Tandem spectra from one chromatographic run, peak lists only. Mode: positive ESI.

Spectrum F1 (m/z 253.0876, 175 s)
m/z	Int. (%)
59.0635	42
116.9681	73
134.9776	5
195.0359	100
253.0881	9

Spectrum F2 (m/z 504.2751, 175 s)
m/z	Int. (%)
161.9652	5
176.9637	5
443.2228	100
504.2750	83

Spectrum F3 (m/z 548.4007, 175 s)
m/z	Int. (%)
59.0636	13
124.0750	3
195.0358	4
206.9923	2
236.9999	5
310.3068	1
341.3080	4
341.3340	1
430.3335	5
443.2223	2
445.2549	19
488.3297	5
490.3575	16
505.2833	28
548.4044	100

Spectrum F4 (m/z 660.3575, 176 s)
m/z	Int. (%)
116.9717	12
195.0371	100
466.3253	44
658.2757	9
660.3611	57

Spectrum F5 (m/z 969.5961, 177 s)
m/z	Int. (%)
293.2084	1
312.3275	1
466.3401	1
615.2572	2
627.2747	1
633.2436	1
658.2667	2
658.2956	2
852.5472	1
865.5091	4
883.5206	2
908.5501	19
926.5502	2
966.5713	1
969.5974	100

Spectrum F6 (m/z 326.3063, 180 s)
m/z	Int. (%)
62.0616	21
69.0732	4
127.0854	11
309.2153	34
309.2842	55
326.3094	100

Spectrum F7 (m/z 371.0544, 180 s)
m/z	Int. (%)
73.0485	13
116.9681	40
134.9792	5
184.8572	6
195.0352	83
250.9663	7
267.0000	40
268.9450	6
281.0495	9
285.0081	6
310.9984	12
329.0082	24
355.0699	61
371.0529	100

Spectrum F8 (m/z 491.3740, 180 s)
m/z	Int. (%)
195.0395	69
235.1398	57
239.2044	58
273.6974	62
413.0307	50
428.3252	77
431.1757	43
448.2997	26
473.2893	54
473.3277	81
473.3676	27
474.3379	27
482.8628	100

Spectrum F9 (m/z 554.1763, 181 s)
m/z	Int. (%)
207.0313	12
223.0629	29
266.9979	23
281.0501	23
297.0811	6
355.0696	74
371.1010	100
519.1410	5
537.1446	5
554.1769	15

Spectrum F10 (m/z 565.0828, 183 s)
m/z	Int. (%)
195.0357	25
329.0065	14
371.0546	100
565.0815	7

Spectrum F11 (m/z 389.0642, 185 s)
m/z	Int. (%)
116.9684	31
195.0361	100
371.0542	15
389.0653	5

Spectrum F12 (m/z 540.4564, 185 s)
m/z	Int. (%)
59.0695	1
185.1175	17
241.2125	3
311.2987	31
505.3486	3
540.4617	100

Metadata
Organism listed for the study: Homo sapiens/Rattus norvegicus
Study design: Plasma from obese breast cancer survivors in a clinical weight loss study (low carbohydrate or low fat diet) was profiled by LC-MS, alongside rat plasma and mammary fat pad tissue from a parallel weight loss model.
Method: QTOF positive mode
Title: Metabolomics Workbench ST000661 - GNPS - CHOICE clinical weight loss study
